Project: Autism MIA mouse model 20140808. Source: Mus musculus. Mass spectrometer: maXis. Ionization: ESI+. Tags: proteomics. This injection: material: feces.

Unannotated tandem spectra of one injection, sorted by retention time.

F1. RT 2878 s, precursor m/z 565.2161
136.062:675
151.040:753
175.139:584
219.134:558
226.929:558
241.049:545
261.961:584
269.194:558
274.116:700
294.341:753
363.067:558
364.094:688
402.111:675
429.064:584
442.249:558
451.266:947
467.282:597
468.184:584
469.253:623
472.186:558
476.469:623
477.213:623
478.211:843
481.512:597
485.264:675
490.706:649
491.287:818
492.513:558
494.665:558
518.087:675
519.663:571
526.955:623
533.346:675
543.214:571
557.145:726
565.213:999

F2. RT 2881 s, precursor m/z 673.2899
121.098:185
144.060:168
211.146:171
252.974:171
269.187:175
277.219:175
312.256:181
399.364:212
493.270:205
523.362:188
532.281:192
539.323:171
545.454:171
549.307:257
554.037:205
565.248:226
583.264:424
584.757:175
585.266:192
591.239:250
609.234:267
609.275:267
611.268:287
627.250:383
627.402:185
628.266:181
629.269:267
629.310:178
634.274:240
638.623:192
645.268:192
646.277:222
650.259:999
651.283:958
652.282:226
670.319:188

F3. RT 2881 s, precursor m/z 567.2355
144.060:364
214.176:331
243.758:318
281.103:284
282.188:351
305.191:318
314.068:298
353.219:318
378.291:298
390.752:463
393.063:324
414.331:344
418.031:311
428.850:311
432.852:291
456.138:370
467.247:437
470.199:291
470.488:304
472.358:384
473.140:364
476.689:423
478.199:324
480.221:410
483.031:417
483.228:318
485.247:516
486.262:357
488.298:291
490.036:377
496.678:344
520.860:318
524.210:443
549.012:357
556.910:410
565.212:999

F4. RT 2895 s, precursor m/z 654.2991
121.101:251
185.027:246
291.119:305
301.987:235
305.095:262
343.102:246
364.937:262
397.265:246
406.457:294
412.326:240
438.781:251
517.440:262
529.171:272
548.324:374
549.903:278
553.949:251
564.226:326
576.946:240
577.250:582
583.335:310
592.268:240
593.269:256
595.258:337
603.709:267
604.310:251
608.325:251
611.268:369
613.264:999
617.140:240
618.264:267
622.705:310
630.285:240
631.272:267
633.276:299
636.295:924
654.305:278

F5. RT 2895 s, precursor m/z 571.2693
116.069:482
142.945:588
149.130:540
153.102:564
169.095:540
240.241:646
244.162:611
333.178:470
354.195:576
431.852:505
442.240:505
456.283:611
456.869:599
462.449:470
473.149:517
473.327:505
474.275:776
478.189:470
484.304:470
503.772:717
507.089:553
513.787:599
514.806:658
524.351:553
525.518:658
534.536:517
546.583:470
547.141:517
549.549:576
552.522:470
553.214:494
553.253:999
555.283:470
560.769:470
569.192:576
569.751:505

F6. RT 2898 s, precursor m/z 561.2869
109.103:465
142.904:353
162.105:396
186.132:474
200.813:525
211.053:405
241.191:422
369.215:456
388.911:439
420.959:422
439.993:413
441.341:379
447.150:379
463.104:413
463.321:474
464.326:517
466.477:362
481.320:999
482.437:370
482.551:439
485.308:379
492.795:422
493.586:448
497.836:353
503.566:370
504.245:525
504.593:577
512.444:405
513.025:422
519.133:388
522.754:534
529.729:405
535.110:370
537.132:405
538.824:474
561.284:388

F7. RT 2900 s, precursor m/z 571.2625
109.097:418
129.064:360
181.083:434
198.958:360
231.187:475
263.328:491
274.087:557
301.117:410
335.123:410
412.330:418
429.071:434
431.125:622
438.272:369
458.511:475
472.025:401
480.688:426
481.813:573
483.031:401
483.355:401
485.810:418
492.094:360
492.305:598
492.517:369
506.301:450
520.034:410
521.114:360
522.459:377
534.398:434
535.221:369
537.473:369
539.526:369
539.979:377
547.457:385
552.807:385
555.189:524
571.266:999

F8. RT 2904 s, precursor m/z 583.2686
137.066:186
142.937:247
154.997:186
163.144:190
177.126:210
188.918:202
231.223:222
242.007:170
264.267:170
277.199:190
318.847:174
331.243:170
344.115:174
360.974:218
368.890:174
381.313:190
407.852:194
424.318:194
425.344:210
459.499:226
484.426:283
487.025:182
487.095:230
490.740:198
501.124:210
501.952:194
506.149:182
507.783:182
508.567:202
522.508:218
527.278:218
529.170:230
541.926:178
545.296:186
578.628:190
583.263:999

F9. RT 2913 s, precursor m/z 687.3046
129.102:465
143.125:344
177.155:448
208.111:344
301.003:344
308.141:379
425.081:379
452.878:517
463.214:344
543.290:431
549.296:439
563.290:362
570.753:456
592.305:370
606.359:491
609.737:465
613.405:388
614.346:353
624.242:353
633.007:405
635.085:362
641.269:680
642.216:405
645.229:379
646.278:465
649.167:448
653.954:465
655.404:388
659.282:990
661.267:534
664.287:999
665.293:586
666.238:431
666.328:370
666.436:379
672.234:370

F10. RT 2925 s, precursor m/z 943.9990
141.026:178
173.132:174
198.226:111
250.114:131
367.010:55
415.105:155
433.300:87
436.140:151
515.109:147
623.281:103
684.946:79
688.312:87
715.946:48
724.238:103
725.447:95
730.689:218
758.091:174
774.167:166
776.614:131
784.102:115
787.340:170
789.685:55
872.557:55
879.784:99
885.172:52
887.611:52
901.581:155
903.188:107
904.963:115
906.202:99
919.744:75
921.198:99
928.412:115
937.273:170
939.929:99
943.990:999

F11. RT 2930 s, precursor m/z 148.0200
88.979:239
105.955:190
111.125:141
118.969:208
122.101:37
124.990:325
125.983:380
127.986:343
130.011:999
130.964:245
131.999:251
133.966:251
134.974:227
142.976:276
146.127:300
148.018:398

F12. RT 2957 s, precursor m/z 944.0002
107.966:145
165.052:91
233.122:94
339.153:86
428.276:80
485.784:123
504.758:99
598.803:96
639.151:37
646.567:43
670.986:134
686.715:91
697.664:115
702.652:158
703.259:94
709.018:67
711.233:64
720.367:32
744.914:139
768.648:29
773.363:64
803.709:142
809.662:94
816.022:126
832.171:64
834.300:96
853.198:112
860.153:142
870.659:118
875.500:91
884.507:43
896.577:129
922.047:72
925.553:104
940.360:46
943.993:999
